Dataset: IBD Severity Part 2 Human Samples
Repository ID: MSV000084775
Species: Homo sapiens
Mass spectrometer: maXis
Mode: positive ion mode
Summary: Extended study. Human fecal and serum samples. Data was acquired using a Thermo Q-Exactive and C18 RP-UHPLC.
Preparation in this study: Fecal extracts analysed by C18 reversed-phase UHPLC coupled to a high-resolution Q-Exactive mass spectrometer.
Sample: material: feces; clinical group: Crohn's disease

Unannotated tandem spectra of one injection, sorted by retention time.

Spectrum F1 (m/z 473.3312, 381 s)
80.949 5
82.946 3
162.923 4
301.032 3
332.859 3
397.315 3
429.227 12
430.222 3
435.247 3
447.238 13
448.243 3
471.302 8
473.326 100

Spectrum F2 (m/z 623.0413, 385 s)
269.938 3
291.939 4
309.956 3
331.955 9
351.963 4
353.956 4
393.971 12
413.975 9
414.966 3
415.974 12
455.987 13
457.984 7
475.995 11
477.988 24
478.984 3
540.008 72
541.011 8
558.018 23
623.032 100

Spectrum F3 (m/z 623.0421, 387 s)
269.938 4
289.945 4
331.954 8
373.965 4
393.972 14
413.978 12
415.974 10
455.990 12
457.987 6
475.996 15
477.990 23
494.006 4
540.005 80
541.006 9
558.015 30
623.033 100

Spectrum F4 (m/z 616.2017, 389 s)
276.058 8
278.072 17
280.073 8
382.135 11
406.134 12
408.151 23
409.155 12
410.153 13
424.148 41
425.148 12
426.152 9
452.140 100
453.146 35
454.140 31
470.152 34
471.153 9
472.152 12
486.131 10
487.136 10
598.178 10
599.179 10
600.178 10

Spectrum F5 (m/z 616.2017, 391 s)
278.075 26
294.069 9
382.138 14
406.138 13
407.139 10
408.152 38
409.153 11
410.151 14
424.146 35
425.153 8
426.148 15
452.141 100
453.144 25
454.139 34
455.140 13
470.155 27
471.160 8
472.147 11
486.128 16
487.136 9
488.129 12
598.183 7

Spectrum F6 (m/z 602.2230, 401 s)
129.073 5
147.081 62
148.084 12
276.060 9
278.074 56
279.079 15
280.073 14
281.076 4
292.089 100
293.092 32
294.085 22
295.090 5
308.085 5
398.130 5
408.152 5
438.162 69
439.163 28
440.156 18
441.160 9
456.174 26
458.175 5
584.201 11

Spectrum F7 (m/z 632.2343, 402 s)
145.065 13
177.091 100
178.094 16
179.104 8
190.097 6
278.074 10
279.083 9
280.068 4
292.090 30
293.091 12
294.081 8
428.132 4
430.144 4
468.172 89
469.178 26
470.173 30
471.172 9
486.181 7
614.215 19
615.209 4
616.219 6
617.212 5

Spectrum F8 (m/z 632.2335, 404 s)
145.065 23
177.091 100
178.094 20
179.106 19
190.097 4
278.074 8
279.073 4
292.087 24
293.095 6
294.091 10
335.190 16
336.200 5
337.190 4
353.198 34
426.121 8
427.124 4
428.149 7
468.171 77
469.177 21
470.170 21
614.216 11
615.220 7

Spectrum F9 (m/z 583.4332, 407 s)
293.178 25
294.181 4
311.189 87
312.194 15
315.184 2
317.200 3
329.200 100
330.203 16
347.210 62
348.216 13
349.215 2

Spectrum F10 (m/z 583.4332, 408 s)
227.064 6
239.089 7
293.180 17
294.184 8
311.191 59
312.197 14
319.220 7
329.200 100
331.206 8
347.210 85
392.987 6
440.145 6
518.202 5
558.022 5

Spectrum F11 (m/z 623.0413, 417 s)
289.940 4
331.955 6
351.957 5
373.960 4
393.970 13
395.969 4
413.979 9
415.973 9
455.987 11
457.977 4
475.995 12
477.990 31
540.006 86
541.008 11
558.019 29
623.033 100

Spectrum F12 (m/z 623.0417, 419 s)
125.991 4
289.941 5
331.952 8
351.962 9
393.973 9
413.983 14
415.971 10
455.990 26
475.995 21
477.990 30
540.005 100
541.008 19
558.014 34
559.028 9

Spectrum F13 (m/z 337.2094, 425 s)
71.952 12
84.958 7
97.968 21
110.974 6
119.015 7
171.032 7
203.064 6
225.078 12
232.093 8
243.084 6
261.104 19
271.138 5
319.112 6
319.194 79
320.197 14
337.206 100

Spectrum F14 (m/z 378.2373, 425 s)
80.948 19
82.944 5
225.079 18
231.091 5
243.092 18
261.100 14
319.196 58
320.196 18
337.208 100
338.208 11
339.211 7
355.216 37
356.220 9

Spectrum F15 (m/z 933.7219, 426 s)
337.205 11
338.210 2
343.222 8
355.216 27
356.220 5
373.227 3
635.456 100
636.459 41
637.461 10

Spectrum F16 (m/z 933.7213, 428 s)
337.205 10
343.222 5
355.216 24
356.219 5
373.226 2
635.456 100
636.459 38
637.461 10

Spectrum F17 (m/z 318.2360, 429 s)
71.086 16
95.084 20
97.101 32
98.977 17
107.085 19
109.101 18
121.103 17
123.119 35
125.095 23
137.131 26
149.131 17
161.129 15
163.143 15
165.128 17
175.150 16
179.140 18
225.082 55
232.929 15
243.090 100
261.102 97
262.102 19
303.220 15

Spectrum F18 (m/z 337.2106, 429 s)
71.951 4
97.967 11
110.975 18
112.986 4
123.015 5
128.986 4
143.002 4
154.028 7
171.032 6
179.074 4
201.053 4
213.081 7
217.117 4
225.076 8
226.103 4
231.091 7
243.090 24
245.110 4
261.102 22
271.122 4
319.195 100
320.197 13

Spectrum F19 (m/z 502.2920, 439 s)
95.089 3
251.089 3
275.159 4
397.243 31
398.243 3
415.252 72
416.257 21
417.258 4
420.242 3
433.204 4
433.264 84
434.264 24
435.268 5
438.265 3
451.272 100
452.277 26
453.271 4
469.289 3

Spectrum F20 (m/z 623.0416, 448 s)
289.945 5
331.955 10
333.950 5
351.962 6
353.958 5
393.973 15
395.967 4
411.984 4
413.975 10
415.971 12
455.985 13
457.979 4
475.994 18
477.990 36
478.984 5
540.007 100
541.009 8
558.017 33
559.025 5

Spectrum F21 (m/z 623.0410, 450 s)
323.256 100
324.259 18
341.256 3
359.264 2
413.975 2
455.991 3
475.991 3
477.986 7
540.007 15
541.013 2
558.018 4
623.032 23

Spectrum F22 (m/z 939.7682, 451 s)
339.221 2
345.238 10
357.231 4
375.243 2
639.487 100
640.491 39
641.493 9

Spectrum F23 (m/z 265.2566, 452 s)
67.055 44
69.071 59
79.054 94
81.070 93
83.048 12
83.085 34
91.055 38
93.070 98
95.085 100
96.088 10
97.065 45
97.100 24
105.071 15
107.086 64
109.101 43
111.079 14
121.102 29
123.119 16
125.096 14
135.116 27
149.134 19
247.244 13

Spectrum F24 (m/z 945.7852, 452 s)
345.238 100
346.241 20
347.244 2
639.489 3
640.491 10
641.492 12
642.495 3
643.481 5
644.484 2
645.503 5

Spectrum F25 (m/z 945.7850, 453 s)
345.238 100
346.242 20
639.489 4
640.492 11
641.492 14
642.495 4
643.481 6
645.502 5

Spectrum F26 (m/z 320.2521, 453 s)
69.072 46
81.071 48
83.086 37
93.071 26
95.085 48
97.066 51
97.099 33
109.100 35
121.102 75
125.096 45
135.119 100
139.114 37
163.155 33
167.144 33
223.108 25
235.130 45
245.103 27
247.246 50
261.145 26
265.257 34
273.141 27
318.311 24

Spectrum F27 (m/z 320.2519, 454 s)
81.069 74
83.085 83
95.085 87
97.102 53
107.085 71
109.100 72
111.082 81
111.116 54
121.099 43
123.118 52
125.091 87
135.120 100
137.130 90
153.125 53
163.146 56
177.165 63
209.093 51

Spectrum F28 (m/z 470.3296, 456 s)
188.069 25
323.258 7
339.222 16
345.240 12
452.321 5
470.323 100

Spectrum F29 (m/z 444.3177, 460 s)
81.070 9
120.080 20
121.066 7
123.044 23
136.075 100
147.040 7
165.055 39
166.055 14
166.085 6
181.032 5
182.080 24
221.120 5
339.221 6

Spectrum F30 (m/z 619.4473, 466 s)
247.928 4
250.909 4
289.941 5
321.238 11
331.952 6
333.950 5
351.959 8
373.973 3
393.970 12
413.975 9
415.975 15
416.960 4
455.988 11
457.981 7
475.992 12
477.000 5
477.990 41
478.987 4
540.006 100
541.006 10
558.017 24
619.439 55

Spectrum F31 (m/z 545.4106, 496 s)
128.947 5
182.051 8
194.053 13
478.288 9
545.403 100

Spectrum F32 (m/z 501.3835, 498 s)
184.887 5
501.376 100

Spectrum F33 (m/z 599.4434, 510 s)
193.082 3
319.196 32
320.197 6
337.203 100
338.210 14
339.204 5
355.214 13
356.222 2
429.116 2
597.421 3

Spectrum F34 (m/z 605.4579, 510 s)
184.897 5
325.210 100
326.214 15
337.206 6
340.210 5
341.195 14
359.259 5

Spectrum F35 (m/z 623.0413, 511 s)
289.943 5
325.211 5
331.956 4
373.961 4
393.971 7
395.966 5
413.979 6
415.972 9
455.987 7
457.987 5
475.999 14
477.993 24
540.006 84
541.010 11
558.017 31
559.022 4
602.028 4
623.033 100

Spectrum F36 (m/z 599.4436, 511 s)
111.117 5
177.096 10
184.890 8
200.955 9
319.192 36
337.206 100
338.209 10
339.210 7
355.213 12
381.191 5

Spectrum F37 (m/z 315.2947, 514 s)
67.054 14
69.070 41
79.055 39
81.070 51
83.050 13
83.085 58
93.070 61
95.086 53
97.064 23
97.100 25
107.086 67
109.101 49
111.080 22
121.101 100
122.104 11
125.095 19
135.117 58
149.131 25
163.148 26
177.164 13
191.179 12
247.242 19

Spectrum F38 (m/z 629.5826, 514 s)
95.085 3
97.102 4
111.116 4
121.102 4
135.117 6
137.132 3
139.111 4
149.133 6
163.148 6
167.144 3
177.161 4
181.159 3
191.180 4
227.199 3
247.242 46
248.245 10
265.253 56
266.256 12
297.279 100
298.281 21
319.196 4
337.206 10

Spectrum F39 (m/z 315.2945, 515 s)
67.054 15
69.070 53
79.054 43
81.070 40
83.086 50
93.069 68
95.084 65
97.064 40
97.101 39
107.086 46
109.101 38
111.080 33
111.119 13
121.100 74
123.116 22
125.096 21
135.117 100
149.133 59
153.129 14
163.148 26
177.164 14
247.246 24

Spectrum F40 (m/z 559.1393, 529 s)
80.949 3
559.132 100

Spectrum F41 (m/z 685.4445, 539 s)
80.949 8
327.230 6
383.202 5
619.017 6
685.437 100

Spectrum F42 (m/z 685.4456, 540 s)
327.224 5
330.996 4
496.268 4
685.439 100

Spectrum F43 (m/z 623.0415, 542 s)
125.990 5
289.941 4
331.954 7
351.960 4
353.958 4
393.970 18
395.969 5
413.977 6
415.970 14
416.973 4
455.983 12
457.977 4
475.991 18
477.987 31
478.996 5
540.007 86
541.003 5
558.018 23
602.024 5
623.035 100

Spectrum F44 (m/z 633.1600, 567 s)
131.009 2
285.011 2
561.136 2
633.152 100

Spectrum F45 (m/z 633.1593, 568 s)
73.046 2
80.947 1
123.040 1
184.885 2
223.066 1
224.062 1
225.059 1
283.050 1
283.122 1
284.812 1
287.004 1
299.071 1
300.058 1
301.054 1
355.071 1
356.068 1
357.068 3
358.058 1
360.033 1
363.025 1
371.103 1
633.150 100

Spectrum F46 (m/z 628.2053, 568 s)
73.046 13
223.064 69
224.066 25
225.043 12
266.998 16
281.047 20
285.008 42
297.082 9
299.059 44
300.070 15
341.024 17
343.007 12
355.069 100
356.070 44
357.064 19
359.034 38
360.028 11
361.024 11
371.105 12
373.097 14
429.085 11
625.046 12

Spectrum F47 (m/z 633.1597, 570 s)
73.048 27
107.969 31
175.033 34
184.891 87
224.064 33
284.820 34
285.022 41
301.064 33
355.067 62
355.267 25
356.068 32
357.067 100

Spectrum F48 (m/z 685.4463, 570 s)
255.062 100
379.174 94
598.402 92

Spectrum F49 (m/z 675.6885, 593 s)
97.099 5
111.081 4
111.117 8
114.092 5
125.093 4
125.137 4
128.107 4
142.122 4
149.131 5
156.137 5
163.146 5
170.151 4
195.211 5
240.232 4
282.276 4
284.817 4
303.306 14
321.315 22
322.320 5
338.341 100
339.348 28
340.352 7

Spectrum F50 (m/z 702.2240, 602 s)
123.040 10
165.170 9
223.061 39
281.052 14
284.811 18
285.008 28
297.074 12
299.063 22
341.037 9
355.069 100
356.070 26
357.070 25
359.025 32
360.029 14
360.327 17
361.326 10
371.104 27
373.098 10
429.088 22
430.092 13

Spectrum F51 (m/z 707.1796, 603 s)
73.047 31
209.031 22
223.064 54
225.055 20
279.120 22
281.056 22
282.051 26
299.058 27
341.020 42
343.018 34
355.075 63
356.070 87
357.070 100
359.030 39
361.028 28
373.105 75
430.089 22
551.322 25
607.400 31

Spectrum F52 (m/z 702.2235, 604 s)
73.046 14
149.044 16
223.064 40
224.067 15
281.054 18
285.015 16
297.081 19
299.064 36
300.062 13
303.026 9
341.021 25
342.022 11
355.072 100
356.070 45
357.067 27
359.026 16
361.021 17
371.098 50
429.088 33
430.095 19
431.093 11
445.114 15

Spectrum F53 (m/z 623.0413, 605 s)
284.814 5
331.953 12
393.969 24
413.974 10
415.973 10
455.986 13
475.992 19
477.987 34
540.006 100
541.008 12
558.019 25

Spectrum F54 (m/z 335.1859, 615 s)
69.070 49
81.071 46
83.085 100
86.060 23
95.085 59
97.065 35
97.102 88
100.077 48
107.086 36
109.101 50
111.081 41
111.116 56
114.091 45
121.101 46
125.095 19
128.106 54
135.118 96
139.112 25
149.132 54
163.149 26
303.304 70
321.314 70

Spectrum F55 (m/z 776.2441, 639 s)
73.046 11
80.950 10
167.057 15
223.064 33
224.066 10
281.050 20
285.012 11
297.081 9
299.063 27
300.062 16
341.021 10
355.068 100
356.070 17
357.071 26
359.030 31
371.103 42
372.103 15
373.098 17
429.088 36
445.120 14
446.125 15
519.131 11

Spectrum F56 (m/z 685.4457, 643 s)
123.083 5
175.037 6
197.075 8
251.089 5
638.993 5
685.436 100

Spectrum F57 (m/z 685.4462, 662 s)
90.978 79
177.089 60
190.901 61
216.922 62
218.923 100
287.122 75
299.113 56
330.846 66
410.765 71

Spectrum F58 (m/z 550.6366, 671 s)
64.978 8
80.948 20
90.978 5
184.888 9
210.180 6
216.921 8
226.950 11
237.113 7
291.128 6
397.205 5
548.514 8
550.628 100

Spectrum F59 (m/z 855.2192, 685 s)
80.949 33
216.922 87
226.952 83
252.875 33
342.865 22
355.075 100
356.070 55
357.069 26
359.030 48
371.100 68
372.102 64
373.097 32
429.094 27
430.091 31
431.097 23
437.203 23
536.975 24

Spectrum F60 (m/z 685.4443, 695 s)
64.978 27
90.977 31
156.990 32
184.886 27
200.953 41
216.927 58
226.953 100
251.122 24
399.258 23
616.318 26
629.542 23
683.616 27

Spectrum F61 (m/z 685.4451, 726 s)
90.977 32
132.990 41
158.961 38
206.896 39
216.922 96
217.120 26
218.919 42
226.953 100
242.929 27
320.868 30
345.125 29
683.527 43
683.640 30

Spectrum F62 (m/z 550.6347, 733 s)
80.947 81
158.965 100
177.096 70
208.891 71
218.918 71
226.949 61
259.097 69

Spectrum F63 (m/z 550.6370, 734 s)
90.978 6
158.964 15
184.892 5
190.927 5
216.920 5
226.950 5
280.900 5
315.188 4
396.207 5
493.281 5
547.386 4
550.631 100
